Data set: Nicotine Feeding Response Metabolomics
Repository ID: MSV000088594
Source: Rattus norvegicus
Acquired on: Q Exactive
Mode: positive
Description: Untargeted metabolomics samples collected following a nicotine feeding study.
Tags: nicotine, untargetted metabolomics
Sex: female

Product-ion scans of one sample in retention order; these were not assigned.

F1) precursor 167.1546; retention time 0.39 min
#m/z	Intensity
56.9653	15
81.0701	15
84.9599	999
85.9632	12
102.9704	236
107.0493	12
109.0650	39
120.9811	128
125.9866	68
128.0197	35
138.9917	15
143.9971	99
146.0303	25
167.1545	223

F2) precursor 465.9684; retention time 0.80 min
#m/z	Intensity
51.0118	63
66.0831	64
186.2273	72
192.1844	66
198.9546	70
199.1240	64
200.9685	62
202.0709	80
222.9534	77
236.9699	135
239.0087	143
251.9811	122
263.2239	70
264.9883	521
265.9895	105
282.9980	72
324.0018	999
325.0049	116
359.7903	79
367.9921	172
369.0012	90
409.9664	88
462.3727	70

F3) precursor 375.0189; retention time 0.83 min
#m/z	Intensity
76.9474	54
81.1136	60
91.0880	57
91.8901	117
112.0507	136
127.0940	62
132.0771	188
145.1624	78
149.0139	83
160.1432	66
185.9582	81
215.9939	72
224.2187	66
243.0649	70
246.1288	64
249.8510	70
285.0226	178
286.9982	204
296.7299	77
342.8395	62
355.0107	87
375.0189	999

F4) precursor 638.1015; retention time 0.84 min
#m/z	Intensity
61.9909	13
61.9926	17
62.9671	15
88.0394	29
91.8901	24
114.0552	22
117.1332	19
119.9596	17
132.0659	329
133.0693	23
136.0623	19
160.0606	999
161.0641	63
195.0263	17
247.0927	28
249.1012	18
258.0228	19
291.2526	17
293.0981	699
294.1007	79
319.1051	21
347.0164	21
390.9778	20
405.8104	19
456.8367	20
585.2490	20

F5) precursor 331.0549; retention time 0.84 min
#m/z	Intensity
56.9653	53
125.1078	23
128.0025	8
130.0182	9
135.0032	23
137.0604	8
142.0181	16
157.0651	7
164.0232	25
172.0289	9
181.0656	18
182.0340	10
197.0606	8
199.0400	13
199.0760	47
200.0235	7
201.0556	12
213.0554	10
217.0866	16
219.0662	10
225.0550	111
226.0587	17
231.0658	16
243.0655	153
244.0696	9
245.0459	10
261.0764	31
266.0815	24
269.0447	77
287.0553	222
288.0590	23
305.0659	83
306.0698	7
310.0707	29
328.0825	8
331.0548	999

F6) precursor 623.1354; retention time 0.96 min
#m/z	Intensity
91.8913	10
164.0231	16
181.0653	12
199.0762	40
200.0241	16
217.0863	25
225.0547	112
226.0581	12
243.0655	136
261.0762	54
266.0815	14
269.0450	81
287.0552	367
288.0587	41
305.0658	153
306.0700	12
310.0718	11
331.0450	999
332.0481	110
349.0549	62
372.0712	11
424.8442	12
547.4425	11
623.1382	10

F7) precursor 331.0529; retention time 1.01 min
#m/z	Intensity
56.9653	284
125.1077	103
130.0182	34
142.0179	59
144.0335	53
146.0129	36
156.0334	41
164.0234	89
169.0653	36
172.0282	43
181.0651	91
183.0447	46
190.0394	33
197.0602	57
199.0760	207
200.0236	44
201.0553	64
217.0862	73
219.0659	37
225.0549	574
226.0585	43
231.0654	68
241.0502	37
243.0655	559
244.0691	67
245.0446	38
251.0345	37
261.0760	113
266.0816	45
269.0447	299
287.0552	845
288.0589	86
305.0658	300
310.0715	57
328.0815	66
331.0559	999

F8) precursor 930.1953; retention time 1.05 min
#m/z	Intensity
132.0659	175
134.0449	12
160.0606	810
161.0639	58
247.0927	31
293.0981	999
294.1018	103
347.0182	10
858.0254	10

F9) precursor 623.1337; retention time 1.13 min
#m/z	Intensity
56.9654	16
164.0235	14
199.0764	27
200.0237	15
217.0862	12
225.0546	123
243.0654	167
244.0694	17
251.0342	16
261.0757	56
266.0819	20
269.0449	96
270.0469	13
287.0554	377
288.0587	31
305.0660	150
306.0696	26
310.0715	18
328.0827	10
331.0450	999
332.0488	96
333.0501	14
349.0562	87
350.0596	16
372.0721	27
460.8670	12
623.1348	11

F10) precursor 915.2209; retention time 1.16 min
#m/z	Intensity
69.9112	27
81.9864	25
123.1283	24
146.9386	26
193.9242	32
202.9654	28
210.7951	28
212.8835	30
225.0548	105
235.2892	26
243.0659	142
269.0450	57
281.0806	27
287.0553	355
302.3510	36
305.0664	161
306.0677	31
331.0450	999
332.0488	99
349.0561	80
714.4321	37
727.8893	34
856.7217	33

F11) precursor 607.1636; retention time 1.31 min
#m/z	Intensity
129.9917	19
132.0660	70
160.0605	250
182.0428	40
203.2029	21
215.7581	23
239.3029	24
255.0140	28
255.0470	28
257.0750	39
287.0732	36
289.0888	41
293.0981	182
307.3651	24
315.0669	652
315.0806	999
316.0674	188
316.0869	121
317.0657	70
368.9240	22
388.7975	22
526.3745	26

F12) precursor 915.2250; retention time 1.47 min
#m/z	Intensity
96.1178	40
164.8100	49
211.7751	56
225.0556	59
243.0652	186
261.0766	53
269.0449	99
285.8558	48
287.0555	367
290.9402	52
296.7751	48
305.0660	192
321.8977	60
328.0829	60
331.0450	999
332.0472	72
349.0561	136
546.0258	48
571.0519	55
703.7673	51
769.9591	53

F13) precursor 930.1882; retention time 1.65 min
#m/z	Intensity
52.0511	16
84.0445	16
132.0658	187
142.8586	19
150.8114	19
160.0606	818
161.0640	61
193.9280	20
247.0925	21
261.2193	20
269.1353	22
293.0981	999
294.1017	143
347.0175	31
348.1818	30
358.8472	24
503.3742	23
566.3906	28
616.6379	22
622.2485	22
696.8154	24

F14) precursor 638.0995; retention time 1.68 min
#m/z	Intensity
67.9383	11
74.0603	13
86.0602	12
88.0395	22
97.9041	11
101.9617	11
102.0553	20
114.0553	21
125.8765	12
132.0659	351
133.0695	12
143.1654	10
154.8784	11
160.0606	999
161.0641	64
187.0533	12
204.1720	11
233.0400	11
247.0927	33
293.0982	845
294.1018	119
303.0283	18
322.7154	11
347.0174	48
358.3820	11
462.6998	12
469.3783	11
585.7216	13

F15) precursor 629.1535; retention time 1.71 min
#m/z	Intensity
54.9832	11
92.9557	13
132.0036	24
132.0659	24
160.0608	122
161.0643	14
175.0461	15
203.0770	21
204.0247	50
217.0562	16
219.0430	12
219.9865	12
233.0517	14
247.0668	26
279.0563	35
293.0988	81
294.1026	16
315.0801	182
337.0624	999
337.0837	21
338.0656	117
420.1821	16
474.8798	12
592.0788	14

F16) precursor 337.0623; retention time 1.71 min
#m/z	Intensity
62.9822	38
132.0037	143
138.0529	90
146.0195	40
160.0349	29
164.0299	30
175.0459	51
178.0090	52
197.0772	18
203.0774	146
204.0248	283
204.0806	21
213.0081	22
215.0873	28
217.0564	39
221.0877	70
231.0563	56
233.0516	56
235.0680	23
247.0675	61
261.0463	29
265.0651	47
267.0453	25
279.0565	148
283.0749	18
289.0612	138
296.2309	17
309.0560	19
311.0373	21
317.0561	432
318.0602	30
337.0629	999

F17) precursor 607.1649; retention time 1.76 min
#m/z	Intensity
56.8995	20
68.0203	20
95.0138	25
108.0469	26
120.0587	25
120.0825	28
132.0658	31
160.0606	132
182.0437	31
213.0267	38
229.8918	25
251.1771	24
271.0780	41
289.0888	38
293.0978	124
315.0668	523
315.0807	999
316.0685	138
316.0844	93
438.2221	27
550.1817	28
576.6267	30

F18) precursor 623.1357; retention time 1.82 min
#m/z	Intensity
56.9654	24
89.0768	19
162.8407	19
199.0761	30
205.8102	21
217.0862	21
225.0544	117
233.2185	21
243.0654	171
245.0437	24
261.0767	49
269.0449	91
287.0552	434
288.0587	44
305.0647	122
331.0450	999
332.0481	89
479.5077	21
501.8728	27
556.0345	23

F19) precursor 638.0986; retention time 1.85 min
#m/z	Intensity
88.0393	22
102.0552	15
103.1333	10
114.0551	24
132.0659	351
133.0694	15
151.1736	10
160.0605	999
161.0638	67
187.0533	12
208.0876	13
246.9014	11
247.0927	45
287.8747	12
293.0981	614
294.1018	68
298.7658	13
303.0275	20
347.0172	50
353.7811	12
363.4349	12
402.3073	12
424.2564	12
537.7693	12
599.3527	12

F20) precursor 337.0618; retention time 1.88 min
#m/z	Intensity
62.9822	32
98.1162	15
104.9918	16
132.0036	163
138.0532	70
146.0195	52
160.0346	20
164.0299	34
175.0460	57
178.0094	55
181.0446	16
197.0771	21
203.0771	146
204.0248	300
215.0875	45
217.0565	53
221.0512	24
221.0876	40
231.0560	34
233.0512	48
247.0669	65
254.9642	16
261.0472	31
265.0650	32
267.0460	43
279.0564	145
280.0609	24
281.0333	18
289.0609	98
290.0632	21
293.0733	24
317.0562	379
318.0602	55
337.0629	999

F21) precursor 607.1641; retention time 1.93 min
#m/z	Intensity
69.9223	33
70.9516	27
120.1036	31
120.9903	36
124.1070	37
133.0316	29
137.9784	28
144.1015	34
145.1712	34
145.9789	27
158.0591	39
160.0607	170
178.0883	31
182.0429	38
206.0148	31
223.9610	36
227.0881	36
281.2530	35
293.0981	139
315.0668	612
315.0805	999
316.0678	171
316.0842	93
367.6538	44
409.4897	37

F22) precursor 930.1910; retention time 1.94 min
#m/z	Intensity
63.8896	30
91.8876	27
99.0353	25
111.1409	26
111.8919	25
132.0661	119
160.0606	751
161.0643	34
182.2171	31
232.8829	26
234.0899	32
247.0933	32
284.1357	30
293.0981	999
294.1018	77
347.0178	48
360.2236	29
604.1547	31
725.8854	30
773.5295	29
784.7708	29
877.4324	32

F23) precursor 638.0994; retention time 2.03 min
#m/z	Intensity
51.0362	10
60.9406	11
86.0602	20
88.0394	24
102.0549	13
114.0551	26
124.9794	12
132.0658	302
139.8281	14
160.0606	999
161.0640	54
233.9064	15
244.2552	12
247.0935	25
293.0980	718
294.1013	97
303.0276	21
347.0170	58
398.4736	13
428.4826	15
547.4562	15
591.1885	14
607.2483	16

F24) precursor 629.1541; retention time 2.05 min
#m/z	Intensity
65.0709	10
65.9758	10
101.0941	12
111.9508	10
126.8487	13
126.8537	12
132.0659	27
137.9501	13
138.0527	17
160.0607	107
175.0461	14
200.8500	12
203.0768	28
204.0246	68
217.0554	15
221.0879	20
225.8420	17
233.0511	22
247.0672	19
279.0564	38
293.0989	62
315.0799	215
316.0843	14
337.0624	999
338.0670	108
530.8618	15

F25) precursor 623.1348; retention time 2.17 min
#m/z	Intensity
75.9827	26
80.0040	25
85.9293	28
91.0027	26
164.1465	26
180.1920	28
199.0766	58
225.0551	111
243.0658	174
244.0690	29
261.0755	52
269.0455	96
275.0859	33
279.0304	35
287.0553	433
288.0589	67
305.0661	206
310.0718	37
331.0452	999
332.0492	107
349.0564	116
387.2567	29

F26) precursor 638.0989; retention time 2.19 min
#m/z	Intensity
51.8951	11
74.0604	13
108.9928	16
114.0554	19
132.0659	315
155.0760	15
160.0606	999
161.0636	70
205.2615	17
210.8192	15
226.9306	15
247.0930	32
293.0982	721
294.1016	93
347.0178	78

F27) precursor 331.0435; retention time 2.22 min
#m/z	Intensity
56.9653	316
91.8904	38
125.1078	79
142.0183	45
144.0338	64
146.0132	50
160.0289	51
164.0233	92
172.0287	68
181.0651	85
182.0344	39
197.0605	38
199.0400	36
199.0761	255
200.0240	37
201.0554	73
213.0551	35
217.0862	92
225.0548	488
226.0591	55
231.0655	79
243.0655	676
244.0696	96
245.0453	52
251.0343	35
261.0760	205
266.0817	88
269.0447	356
270.0481	41
287.0552	999
288.0589	97
305.0659	393
306.0702	43
310.0714	83
328.0818	71
331.0481	337

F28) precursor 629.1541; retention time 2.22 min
#m/z	Intensity
72.9309	12
76.0918	13
132.0659	19
160.0606	87
176.1595	13
178.0093	20
178.0835	14
203.0771	23
204.0248	98
247.0676	22
279.0569	27
293.0993	49
315.0801	188
316.0844	21
328.7237	14
337.0624	999
338.0664	103
339.0667	25
414.4461	13

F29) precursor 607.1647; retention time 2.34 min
#m/z	Intensity
75.0231	36
160.0607	155
161.1154	32
171.8197	33
293.0981	149
296.7995	34
315.0665	331
315.0805	999
316.0693	106
316.0847	80
322.7096	40
347.8952	39
365.2427	35
372.0912	42
380.7970	43
393.3483	40
418.1567	35
433.7592	39
445.7602	38
470.6526	36
560.4952	40

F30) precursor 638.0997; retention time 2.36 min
#m/z	Intensity
60.0449	15
74.0604	15
86.0603	18
88.0395	22
97.0958	15
106.9211	13
114.0554	27
132.0659	336
142.0218	16
160.0606	999
161.0642	70
166.0295	15
179.0726	15
215.8720	15
222.0316	18
247.0931	30
276.7298	19
293.0982	763
294.1016	76
324.9851	15
347.0179	83
354.0121	16
385.9196	17
405.7011	19
629.2494	16

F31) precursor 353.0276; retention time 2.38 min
#m/z	Intensity
53.0483	35
75.9919	42
91.8914	97
96.9575	175
123.9822	80
124.0391	52
160.0613	55
165.9791	98
167.9954	62
186.0056	66
197.0778	71
222.8208	47
251.0085	51
265.0489	92
267.0466	140
269.0436	58
309.0380	149
311.0364	147
317.0564	387
337.0151	104
353.0266	999

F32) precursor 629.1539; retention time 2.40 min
#m/z	Intensity
91.8913	12
132.0036	15
132.0656	21
138.0534	12
160.0607	80
175.0458	18
193.8963	13
203.0775	27
204.0247	64
207.8226	12
216.0933	11
217.0564	13
221.0875	15
247.0672	26
279.0564	26
293.0983	46
315.0803	157
316.0833	18
318.8394	15
326.0862	14
337.0624	999
338.0661	116
491.7968	12

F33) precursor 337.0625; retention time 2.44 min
#m/z	Intensity
62.9823	25
62.9971	13
116.9664	20
128.0151	17
132.0037	121
138.0533	65
146.0194	37
160.0351	51
164.0300	25
175.0461	45
178.0095	44
197.0771	48
203.0774	137
204.0248	218
215.0880	60
215.2496	17
217.0569	63
221.0878	67
227.0159	17
233.0515	57
247.0673	77
254.9836	18
261.0464	28
265.0654	58
267.0459	66
279.0565	146
289.0620	59
293.0268	21
311.0373	19
317.0565	255
318.0603	32
337.0629	999

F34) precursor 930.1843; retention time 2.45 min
#m/z	Intensity
61.0182	39
63.9634	39
71.0386	35
111.8862	40
129.8780	45
132.0660	153
146.1329	42
154.1637	48
160.0606	939
204.1583	45
233.0991	55
269.7133	49
293.0979	999
294.1016	100
294.9090	54
368.3335	52
374.1808	50
431.0844	48
439.6869	59
471.0598	46
480.0748	53
775.7107	78
800.6025	65

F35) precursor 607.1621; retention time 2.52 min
#m/z	Intensity
59.8950	39
62.9707	43
68.0468	53
160.0609	174
281.2574	57
293.0982	150
315.0670	680
315.0810	999
316.0693	188
316.0848	130
316.3569	57
317.0647	55
318.7254	49
341.9594	56
367.1598	55
440.0280	58
443.9899	59
565.5558	65

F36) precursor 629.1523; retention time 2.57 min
#m/z	Intensity
62.9965	10
109.1160	13
121.8731	12
132.0036	28
132.0661	17
138.0531	10
160.0607	53
203.0775	23
204.0252	54
217.0563	28
221.0872	24
279.0566	34
293.0984	57
315.0803	141
337.0626	999
338.0664	118
451.0708	12
592.6854	10

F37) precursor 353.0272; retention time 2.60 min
#m/z	Intensity
72.9978	47
76.8940	60
96.9575	185
105.0107	66
114.9377	55
117.9594	52
133.8916	55
167.9946	77
187.9125	60
197.0774	69
265.0475	191
267.0462	83
289.0634	58
309.0378	212
311.0355	68
317.0566	411
337.0138	83
345.2088	56
353.0266	999

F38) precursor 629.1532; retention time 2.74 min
#m/z	Intensity
132.0661	12
138.0533	11
160.0607	52
175.0459	17
188.9487	10
203.0774	33
204.0247	61
217.0560	11
221.0876	12
238.0575	11
247.0674	13
279.0571	31
293.0983	36
315.0802	126
316.0837	21
337.0624	999
338.0661	125
350.7590	12
466.4347	11
485.6562	11
552.9373	13
553.0519	10
566.4511	11
581.2469	12

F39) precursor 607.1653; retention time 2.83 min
#m/z	Intensity
56.9325	36
81.9013	38
82.1158	37
95.0652	40
110.9535	43
138.1109	48
160.0612	85
184.8358	44
193.9268	50
220.0161	48
293.0983	95
315.0667	232
315.0819	999
316.0697	125
316.0857	79
342.6759	51
349.3211	50
450.6850	48

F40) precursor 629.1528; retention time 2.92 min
#m/z	Intensity
132.0036	16
160.0607	38
203.0775	23
204.0248	59
221.0870	19
234.1702	10
235.0665	12
247.0669	22
279.0568	28
293.0985	31
309.0547	12
315.0802	184
316.0835	14
337.0624	999
337.0836	19
338.0661	107
